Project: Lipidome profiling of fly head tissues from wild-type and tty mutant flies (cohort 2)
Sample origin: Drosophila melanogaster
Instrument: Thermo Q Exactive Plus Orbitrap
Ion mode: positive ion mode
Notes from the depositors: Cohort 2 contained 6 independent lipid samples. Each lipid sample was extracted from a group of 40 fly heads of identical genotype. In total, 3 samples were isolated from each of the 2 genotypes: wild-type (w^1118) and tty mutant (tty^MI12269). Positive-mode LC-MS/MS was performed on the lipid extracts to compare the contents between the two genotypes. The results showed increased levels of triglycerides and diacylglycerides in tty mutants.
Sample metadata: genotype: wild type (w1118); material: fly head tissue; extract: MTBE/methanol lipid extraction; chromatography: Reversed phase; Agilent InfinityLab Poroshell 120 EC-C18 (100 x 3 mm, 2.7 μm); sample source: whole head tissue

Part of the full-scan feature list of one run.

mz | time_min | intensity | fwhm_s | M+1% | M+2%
776.554 | 14.42 | 2.3e5 | 11 | 55 | -
650.571 | 14.42 | 2.2e5 | 11 | - | -
748.584 | 14.42 | 1.9e5 | 9 | - | -
829.652 | 14.42 | 1.4e5 | 18 | - | -
746.623 | 14.42 | 1.3e5 | 10 | - | -
616.563 | 14.43 | 7.3e5 | 10 | - | -
625.558 | 14.43 | 4.3e5 | 16 | 16 | -
596.588 | 14.43 | 1.9e5 | 10 | - | -
720.649 | 14.43 | 1.4e5 | 10 | - | -
441.297 | 14.43 | 1.2e5 | 9 | - | -
629.510 | 14.45 | 5.2e5 | 15 | 47 | -
576.571 | 14.45 | 4.2e5 | 11 | - | -
365.135 | 14.45 | 4.7e5 | 47 | - | -
681.686 | 14.45 | 4.1e5 | 7 | 39 | -
796.581 | 14.45 | 3.6e5 | 13 | 57 | -
617.566 | 14.45 | 3.6e5 | 11 | - | -
600.519 | 14.45 | 3.4e5 | 9 | - | -
624.555 | 14.46 | 9.8e5 | 15 | - | -
360.180 | 14.46 | 3.1e5 | 90 | - | -
772.273 | 14.46 | 2.8e5 | 11 | 72 | -
790.631 | 14.47 | 1.8e5 | 15 | - | -
569.513 | 14.47 | 1.3e5 | 8 | - | -
789.546 | 14.47 | 1.2e5 | 37 | - | -
552.506 | 14.48 | 3.4e5 | 10 | - | -
776.606 | 14.48 | 2.5e5 | 13 | - | -
803.572 | 14.48 | 2.0e5 | 13 | - | -
1186.016 | 14.48 | 1.7e5 | 8 | 71 | -
577.574 | 14.49 | 1.7e5 | 12 | - | -
379.335 | 14.49 | 1.4e5 | 17 | - | -
748.320 | 14.49 | 1.3e5 | 8 | - | -
712.543 | 14.49 | 1.2e5 | 32 | - | -
802.569 | 14.51 | 3.4e5 | 15 | - | -
733.349 | 14.51 | 2.1e5 | 12 | - | -
756.633 | 14.51 | 1.8e5 | 11 | - | -
782.593 | 14.51 | 4.6e5 | 10 | - | -
337.104 | 14.51 | 3.5e5 | 50 | - | -
699.514 | 14.51 | 3.5e5 | 11 | 43 | -
762.599 | 14.51 | 1.8e5 | 7 | - | -
746.604 | 14.51 | 1.7e5 | 15 | - | -
695.701 | 14.51 | 1.5e5 | 11 | - | -
935.707 | 14.51 | 1.5e5 | 9 | - | -
700.607 | 14.51 | 1.2e5 | 11 | - | -
682.633 | 14.52 | 1.1e6 | 12 | 62 | 14
633.484 | 14.52 | 1.1e6 | 11 | 40 | 12
632.493 | 14.52 | 8.3e5 | 10 | 23 | 53
551.503 | 14.52 | 8.2e5 | 9 | - | -
641.590 | 14.52 | 7.2e5 | 11 | 24 | -
726.623 | 14.52 | 5.3e5 | 15 | - | -
596.533 | 14.52 | 5.1e5 | 9 | 21 | -
579.525 | 14.52 | 4.8e5 | 10 | - | -
340.292 | 14.52 | 4.3e5 | 10 | - | -
406.279 | 14.52 | 4.2e5 | 57 | - | -
816.646 | 14.52 | 3.4e5 | 13 | 50 | -
845.709 | 14.52 | 1.7e5 | 14 | - | -
756.670 | 14.52 | 1.6e5 | 18 | - | -
859.724 | 14.52 | 1.5e5 | 12 | - | -
961.722 | 14.52 | 1.3e5 | 12 | 82 | -
800.615 | 14.54 | 2.6e5 | 12 | 57 | -
327.007 | 14.54 | 1.5e5 | 4 | - | -
906.258 | 14.55 | 6.7e5 | 10 | 76 | 64
697.617 | 14.55 | 4.4e5 | 9 | - | -
600.556 | 14.55 | 3.2e5 | 12 | - | -
654.567 | 14.55 | 3.2e5 | 9 | - | -
727.626 | 14.55 | 3.2e5 | 13 | 23 | -
784.621 | 14.55 | 2.0e5 | 9 | - | -
589.518 | 14.55 | 1.5e5 | 15 | - | -
596.598 | 14.55 | 1.3e5 | 10 | - | -
812.354 | 14.56 | 3.9e5 | 12 | 42 | -
594.943 | 14.56 | 1.3e5 | 22 | - | -
388.211 | 14.56 | 1.3e5 | 46 | - | -
696.649 | 14.57 | 3.3e5 | 12 | 53 | -
795.473 | 14.58 | 3.4e5 | 10 | 40 | -
434.311 | 14.58 | 2.7e5 | 53 | - | -
605.512 | 14.58 | 1.3e5 | 13 | - | -
696.613 | 14.58 | 7.5e5 | 11 | - | -
710.628 | 14.58 | 3.6e5 | 10 | 52 | -
621.544 | 14.58 | 3.0e5 | 6 | - | -
909.256 | 14.58 | 2.9e5 | 9 | - | -
667.605 | 14.58 | 2.4e5 | 12 | - | -
788.894 | 14.58 | 1.8e5 | 10 | 47 | -
647.463 | 14.58 | 1.7e5 | 9 | - | -
739.507 | 14.58 | 1.3e5 | 33 | - | -
614.536 | 14.58 | 1.2e5 | 4 | - | -
547.472 | 14.58 | 1.2e5 | 36 | - | -
752.639 | 14.59 | 5.1e5 | 14 | - | -
420.318 | 14.59 | 2.1e5 | 50 | - | -
430.888 | 14.59 | 1.9e5 | 58 | - | -
384.207 | 14.61 | 4.3e5 | 48 | - | -
660.503 | 14.61 | 2.1e5 | 10 | - | -
341.305 | 14.61 | 2.0e5 | 25 | - | -
601.559 | 14.61 | 1.2e5 | 11 | - | -
734.605 | 14.64 | 3.5e5 | 9 | 63 | -
753.642 | 14.64 | 3.1e5 | 12 | - | -
603.534 | 14.64 | 8.7e5 | 11 | 43 | -
657.505 | 14.64 | 7.9e5 | 10 | 48 | 40
785.625 | 14.64 | 6.1e5 | 15 | - | -
631.526 | 14.64 | 6.1e5 | 11 | 43 | -
666.602 | 14.64 | 5.4e5 | 11 | - | -
722.629 | 14.64 | 3.2e5 | 9 | 43 | -
708.650 | 14.64 | 3.2e5 | 10 | 51 | -
591.535 | 14.64 | 2.0e5 | 7 | - | -
824.733 | 14.64 | 1.7e5 | 24 | - | -
507.423 | 14.64 | 1.4e5 | 52 | - | -
842.662 | 14.64 | 1.4e5 | 16 | - | -
762.503 | 14.64 | 1.3e5 | 17 | - | -
419.351 | 14.64 | 1.2e5 | 11 | - | -
407.283 | 14.64 | 1.2e5 | 31 | - | -
739.411 | 14.67 | 5.5e5 | 12 | 35 | -
618.581 | 14.67 | 1.9e5 | 10 | - | -
782.603 | 14.68 | 5.1e5 | 11 | 60 | -
640.551 | 14.68 | 3.4e5 | 13 | - | -
980.277 | 14.68 | 2.4e5 | 11 | 83 | -
476.417 | 14.68 | 1.4e5 | 10 | - | -
576.534 | 14.69 | 5.0e5 | 9 | 40 | -
531.477 | 14.69 | 1.4e5 | 9 | 42 | -
475.414 | 14.70 | 3.7e5 | 12 | - | -
768.423 | 14.70 | 3.2e5 | 8 | - | -
728.639 | 14.70 | 2.9e5 | 10 | - | -
784.703 | 14.70 | 1.8e5 | 11 | - | -
982.276 | 14.70 | 1.7e5 | 11 | - | -
698.629 | 14.71 | 1.6e5 | 10 | 45 | -
634.510 | 14.71 | 1.6e5 | 9 | - | -
619.527 | 14.74 | 4.4e5 | 10 | 46 | -
633.506 | 14.74 | 3.7e5 | 9 | - | -
787.641 | 14.74 | 3.5e5 | 27 | - | -
734.606 | 14.74 | 2.1e5 | 4 | - | -
726.603 | 14.74 | 1.8e5 | 7 | 50 | -
569.433 | 14.74 | 1.3e5 | 9 | - | -
683.521 | 14.74 | 1.3e5 | 8 | - | -
769.426 | 14.74 | 1.2e5 | 10 | - | -
678.566 | 14.75 | 3.4e5 | 11 | 51 | -
786.632 | 14.75 | 3.2e5 | 23 | - | -
377.320 | 14.75 | 3.2e5 | 13 | 32 | -
622.576 | 14.75 | 3.2e5 | 10 | - | -
778.654 | 14.75 | 2.7e5 | 14 | 55 | -
828.648 | 14.75 | 2.5e5 | 12 | - | -
984.799 | 14.75 | 2.1e5 | 10 | - | -
729.643 | 14.75 | 1.7e5 | 11 | - | -
641.554 | 14.75 | 1.3e5 | 12 | - | -
652.587 | 14.77 | 2.1e5 | 16 | - | -
784.664 | 14.77 | 1.8e5 | 13 | - | -
315.174 | 14.77 | 1.2e5 | 50 | - | -
614.572 | 14.78 | 9.9e5 | 10 | 47 | -
775.359 | 14.78 | 5.1e5 | 11 | - | -
712.623 | 14.78 | 2.8e5 | 10 | 53 | -
795.475 | 14.78 | 2.0e5 | 10 | - | -
989.754 | 14.78 | 1.8e5 | 10 | 59 | -
599.503 | 14.78 | 1.8e5 | 25 | - | -
985.803 | 14.78 | 1.7e5 | 10 | 55 | -
809.490 | 14.78 | 1.6e5 | 10 | - | -
724.608 | 14.78 | 1.6e5 | 13 | - | -
529.461 | 14.78 | 1.4e5 | 10 | - | -
829.652 | 14.78 | 1.4e5 | 12 | - | -
794.686 | 14.78 | 1.2e5 | 27 | - | -
754.654 | 14.79 | 1.0e6 | 12 | 55 | 13
756.438 | 14.79 | 4.7e5 | 9 | - | -
823.505 | 14.79 | 4.2e5 | 11 | - | -
506.420 | 14.79 | 3.3e5 | 47 | - | -
757.427 | 14.79 | 2.8e5 | 10 | - | -
579.534 | 14.79 | 2.7e5 | 10 | 43 | -
815.673 | 14.79 | 2.3e5 | 12 | 54 | -
623.580 | 14.79 | 1.6e5 | 9 | - | -
573.487 | 14.79 | 1.4e5 | 25 | - | -
736.401 | 14.79 | 1.3e5 | 8 | - | -
844.678 | 14.79 | 1.2e5 | 11 | - | -
581.550 | 14.79 | 1.2e5 | 11 | - | -
760.390 | 14.80 | 9.2e5 | 11 | - | -
657.576 | 14.80 | 1.2e5 | 5 | - | -
756.425 | 14.83 | 1.1e6 | 10 | - | -
645.542 | 14.83 | 1.1e6 | 9 | 41 | -
724.644 | 14.83 | 7.0e5 | 10 | 51 | 11
840.385 | 14.83 | 5.7e5 | 10 | - | -
605.550 | 14.83 | 2.9e5 | 10 | 54 | -
666.566 | 14.83 | 2.2e5 | 12 | - | -
643.570 | 14.83 | 2.1e5 | 10 | - | -
811.721 | 14.83 | 2.1e5 | 16 | - | -
388.341 | 14.83 | 2.0e5 | 61 | - | -
675.496 | 14.83 | 1.7e5 | 9 | 59 | -
647.522 | 14.83 | 1.3e5 | 11 | 57 | -
776.353 | 14.83 | 1.3e5 | 10 | 49 | -
824.509 | 14.83 | 2.2e5 | 10 | - | -
642.593 | 14.83 | 2.2e5 | 10 | - | -
781.673 | 14.85 | 5.9e5 | 13 | - | -
642.566 | 14.86 | 5.0e5 | 10 | - | -
810.718 | 14.86 | 3.6e5 | 13 | - | -
598.576 | 14.86 | 2.5e5 | 9 | - | -
841.389 | 14.86 | 2.0e5 | 11 | - | -
750.623 | 14.86 | 1.2e5 | 10 | - | -
768.446 | 14.87 | 2.1e5 | 11 | - | -
432.885 | 14.87 | 1.5e5 | 50 | - | -
789.657 | 14.87 | 1.4e5 | 20 | 52 | -
780.670 | 14.89 | 1.1e6 | 13 | - | -
685.537 | 14.89 | 8.9e5 | 8 | 44 | -
738.660 | 14.89 | 4.2e5 | 20 | - | -
814.660 | 14.89 | 3.1e5 | 22 | - | -
679.430 | 14.89 | 2.3e5 | 9 | 54 | -
315.122 | 14.89 | 2.2e5 | 72 | - | -
548.539 | 14.89 | 1.8e5 | 12 | 43 | -
682.587 | 14.90 | 2.3e5 | 4 | - | -
812.645 | 14.90 | 1.8e5 | 11 | - | -
